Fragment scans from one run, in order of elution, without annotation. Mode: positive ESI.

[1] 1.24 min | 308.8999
290.9820 0.05
263.1760 0.06
248.9910 0.03
207.1701 0.03
179.0590 0.05
152.9630 0.03
149.0371 0.05
123.0390 0.14
117.0160 0.18
93.0121 0.03
90.9880 0.05
85.0581 0.03
58.9391 1.00
56.8910 0.11

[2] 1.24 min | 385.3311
313.1030 0.04
299.1060 0.28
295.0150 0.23
239.0621 0.62
227.0090 0.18
225.0491 1.00
221.1351 0.46
170.0911 0.04
167.0160 0.14
159.9330 0.03
148.9970 0.20
99.0411 0.27
90.9520 0.15
73.0131 0.15

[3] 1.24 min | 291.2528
273.0960 0.29
249.2251 0.17
231.0680 0.38
160.9530 0.21
149.0581 0.18
123.1390 0.15
121.0730 1.00
108.9140 0.25
101.0550 0.17
95.1141 0.20
82.9581 0.24
68.9990 0.22
59.0660 0.21
56.8920 0.53

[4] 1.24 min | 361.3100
342.9770 0.13
325.2450 0.26
219.8660 0.14
185.1270 0.40
164.0450 0.33
162.9910 0.32
145.0340 0.14
138.9391 0.13
137.0770 0.14
128.9680 1.00
116.0570 0.15
99.0010 0.14
95.0530 0.16
82.9850 0.13

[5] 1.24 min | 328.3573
310.2991 0.05
293.3621 0.04
239.1030 1.00
234.0750 0.06
226.9640 0.09
224.9950 0.26
221.0380 0.95
153.0310 0.06
98.9650 0.07
91.0040 0.08
85.0200 0.08
72.9611 0.07
70.9041 0.07
57.0261 0.13

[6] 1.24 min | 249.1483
249.1481 1.00
231.0770 0.13
203.1800 0.16
193.1170 0.60
188.9750 0.12
161.0811 0.61
160.1560 0.11
137.0690 0.24
133.0900 0.17
118.0920 0.30
109.0411 0.15
95.1110 0.12
58.9550 0.19
56.9660 0.39

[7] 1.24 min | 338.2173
320.2270 0.09
253.1071 0.09
221.2141 0.10
205.2080 0.09
195.0550 0.10
179.0970 0.16
134.9700 0.14
129.0770 0.12
115.0810 0.09
111.1241 0.15
101.1320 1.00
86.9430 0.27
58.9460 0.13
56.9190 0.19

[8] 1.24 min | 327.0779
239.9910 0.06
239.0730 0.05
226.0770 0.02
222.0270 0.08
176.9600 0.05
174.8800 0.12
138.9270 0.02
99.0400 1.00

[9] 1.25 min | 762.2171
726.0710 0.33
574.2630 0.41
511.8010 0.40
416.0930 0.30
370.8201 0.23
360.8950 0.31
359.9130 0.23
359.1220 0.26
358.1930 0.34
302.9330 0.22
301.9791 0.46
301.0340 1.00
300.0590 0.29
298.9020 0.26

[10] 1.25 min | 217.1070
140.9530 0.31
105.0330 0.15
95.0910 1.00
76.9850 0.15

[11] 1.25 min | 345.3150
327.9250 0.20
327.2060 0.45
303.1930 0.24
283.2230 0.29
257.2301 0.27
221.9980 1.00
216.8840 0.21
204.1761 0.41
189.0340 0.20
163.1311 0.33
144.8660 0.20
97.0590 0.21
90.9650 0.23
68.9860 0.36

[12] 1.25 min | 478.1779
371.1410 0.94
300.9661 0.88
299.0461 0.65
297.1290 1.00
296.0650 0.29
295.0970 0.40
241.1330 0.73
239.0490 0.83
227.0400 0.89
225.0311 0.79
222.9210 0.31
221.1030 0.54
167.0360 0.39
149.0290 0.69

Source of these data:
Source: Homo sapiens
Mass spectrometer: Orbitrap Eclipse
Material: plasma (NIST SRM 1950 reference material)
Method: MS/MS in quadrupole linear ion trap
Data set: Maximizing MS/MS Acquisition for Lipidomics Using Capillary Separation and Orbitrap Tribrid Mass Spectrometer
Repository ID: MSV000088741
